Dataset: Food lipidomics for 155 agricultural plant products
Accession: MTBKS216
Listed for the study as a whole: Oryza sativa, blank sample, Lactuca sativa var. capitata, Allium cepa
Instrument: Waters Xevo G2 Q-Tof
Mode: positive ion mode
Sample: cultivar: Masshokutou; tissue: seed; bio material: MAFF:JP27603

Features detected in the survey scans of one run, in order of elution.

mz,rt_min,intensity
243.1236,0.13,7.4e2
153.0915,0.13,9.5e2
114.0930,0.13,6.8e2
179.1089,0.14,6.2e2
244.1539,0.14,7.9e2
197.1172,0.15,1.2e3
267.1228,0.15,8.3e2
288.1845,0.15,8.2e2
237.1458,0.15,7.2e2
225.1481,0.15,6.2e2
127.0737,0.15,6.9e2
139.0520,0.16,1.6e3
213.1118,0.16,1.1e3
213.1461,0.16,7.1e2
283.1604,0.16,6.8e2
271.1889,0.16,7.2e2
195.0992,0.16,6.4e2
271.1531,0.16,7.2e2
241.1475,0.16,6.7e2
139.0778,0.16,5.9e2
185.1168,0.17,1.0e3
167.0712,0.17,8.6e2
193.1252,0.17,7.0e2
165.0873,0.17,5.8e2
211.1342,0.17,1.8e3
267.1283,0.17,7.2e2
181.1147,0.17,6.1e2
283.2270,0.18,6.8e2
269.1407,0.18,6.4e2
195.1348,0.18,1.2e3
239.1262,0.18,1.0e3
157.0847,0.19,9.1e2
255.1189,0.19,8.5e2
205.0842,0.19,1.5e3
255.1301,0.19,1.1e3
177.0528,0.19,1.0e3
274.1711,0.19,8.3e2
253.1414,0.19,8.0e2
239.1607,0.19,6.7e2
318.1937,0.19,6.2e2
226.1181,0.19,6.5e2
101.0577,0.19,5.9e2
187.1320,0.19,5.7e2
255.1602,0.20,1.5e3
285.1650,0.20,1.3e3
225.1120,0.20,1.1e3
251.1854,0.20,7.6e2
211.1312,0.20,1.9e3
260.1515,0.20,9.4e2
179.1090,0.20,8.2e2
139.0740,0.20,7.3e2
183.1388,0.20,6.4e2
220.1169,0.20,6.2e2
257.1384,0.20,5.9e2
213.1101,0.21,1.2e3
228.1951,0.21,1.0e3
274.1662,0.21,8.2e2
309.2217,0.21,8.3e2
239.1307,0.21,7.7e2
185.1245,0.21,6.8e2
199.0949,0.21,6.2e2
211.0960,0.22,1.3e3
269.2451,0.22,8.1e2
257.1348,0.22,6.5e2
246.1652,0.22,6.4e2
134.1128,0.22,9.2e2
429.2269,0.22,7.9e2
253.1709,0.22,5.7e2
867.2174,0.23,7.8e2
139.0460,0.25,1.8e3
267.0986,0.25,1.7e3
195.1186,0.25,1.5e3
360.1532,0.25,1.4e3
323.1265,0.25,9.5e2
143.0807,0.25,9.3e2
227.2017,0.25,8.9e2
355.1167,0.25,6.9e2
165.0571,0.25,6.8e2
285.1095,0.25,6.8e2
269.0819,0.25,6.3e2
471.0713,0.27,1.7e3
325.1099,0.27,1.6e3
281.0773,0.27,1.3e3
119.0891,0.27,1.2e3
138.0537,0.27,1.1e3
170.0820,0.27,1.1e3
266.1549,0.27,1.1e3
173.0803,0.27,1.0e3
273.0793,0.27,8.2e2
267.0623,0.27,6.7e2
134.1184,0.27,6.1e2
447.1295,0.29,2.0e3
136.0618,0.29,1.8e3
117.0914,0.29,9.8e2
134.0712,0.29,8.6e2
193.1433,0.31,1.6e3
205.0947,0.31,1.6e3
459.1251,0.31,1.5e3
139.0418,0.31,1.1e3
129.1023,0.31,8.8e2
198.1249,0.31,8.8e2
255.1922,0.31,5.8e2
475.1226,0.33,2.3e3
209.1169,0.33,8.8e2
209.1547,0.33,8.5e2
239.1232,0.33,5.7e2
267.1641,0.35,7.2e2
295.1940,0.35,6.9e2
425.2552,0.35,5.8e2
163.1329,0.36,2.2e3
185.1187,0.36,1.3e3
445.2049,0.36,1.1e3
195.0972,0.36,1.1e3
227.1662,0.36,8.4e2
257.1411,0.36,7.9e2
179.1046,0.36,5.9e2
269.1373,0.37,1.2e3
211.0974,0.37,9.9e2
201.1125,0.37,9.6e2
244.1906,0.38,2.2e3
239.1611,0.38,6.7e2
239.1291,0.40,1.5e3
218.1357,0.40,5.7e2
181.1227,0.41,1.5e3
223.1348,0.41,9.0e2
101.0593,0.41,8.1e2
245.1298,0.41,5.8e2
225.1125,0.41,9.6e2
255.1235,0.41,8.0e2
235.1688,0.41,6.7e2
325.1668,0.41,6.6e2
244.1548,0.42,1.0e3
269.1359,0.42,9.3e2
183.1382,0.42,7.5e2
215.1225,0.42,6.9e2
217.1107,0.42,6.4e2
211.1338,0.42,2.0e3
205.0842,0.42,1.3e3
179.1097,0.42,6.4e2
214.1808,0.42,1.4e3
271.1566,0.42,7.3e2
230.1469,0.42,7.2e2
237.1833,0.42,6.0e2
246.1749,0.42,5.9e2
241.1429,0.43,1.3e3
139.0768,0.43,8.8e2
304.1762,0.43,6.7e2
213.1495,0.44,1.0e3
288.1838,0.44,8.8e2
175.1493,0.44,7.1e2
211.1689,0.45,1.8e3
250.1793,0.45,1.1e3
262.1617,0.45,8.3e2
225.1831,0.45,6.4e2
187.1312,0.45,6.4e2
193.1572,0.46,1.0e3
194.1189,0.46,8.6e2
215.1297,0.46,5.9e2
253.1424,0.47,9.1e2
137.0954,0.48,7.3e2
271.1864,0.48,7.0e2
243.1236,0.48,6.9e2
195.0972,0.48,5.7e2
1069.5492,0.49,1.7e3
255.1556,0.49,1.3e3
177.0555,0.49,1.2e3
274.1702,0.49,7.3e2
229.1099,0.49,6.2e2
272.1824,0.49,5.7e2
188.9568,0.50,1.5e3
246.1699,0.50,1.4e3
269.1419,0.50,7.5e2
199.1794,0.51,9.0e2
223.0978,0.51,8.8e2
221.1552,0.51,6.5e2
391.2808,0.51,1.1e3
167.1071,0.51,1.1e3
169.1226,0.51,6.9e2
272.1489,0.51,5.7e2
248.1642,0.52,6.2e2
129.1040,0.52,6.2e2
290.1601,0.52,5.9e2
334.1819,0.53,6.9e2
185.1181,0.54,1.3e3
237.1497,0.54,1.1e3
225.1492,0.54,1.1e3
391.2859,0.54,9.2e2
251.1909,0.54,6.4e2
171.1442,0.54,1.2e3
271.1515,0.54,7.7e2
195.1017,0.54,6.9e2
248.1455,0.54,6.5e2
193.1514,0.55,6.5e2
251.1254,0.55,5.9e2
153.0898,0.55,9.7e2
239.1266,0.55,8.4e2
253.1462,0.55,8.3e2
272.1527,0.55,5.7e2
229.1435,0.55,1.2e3
1070.5808,0.55,1.2e3
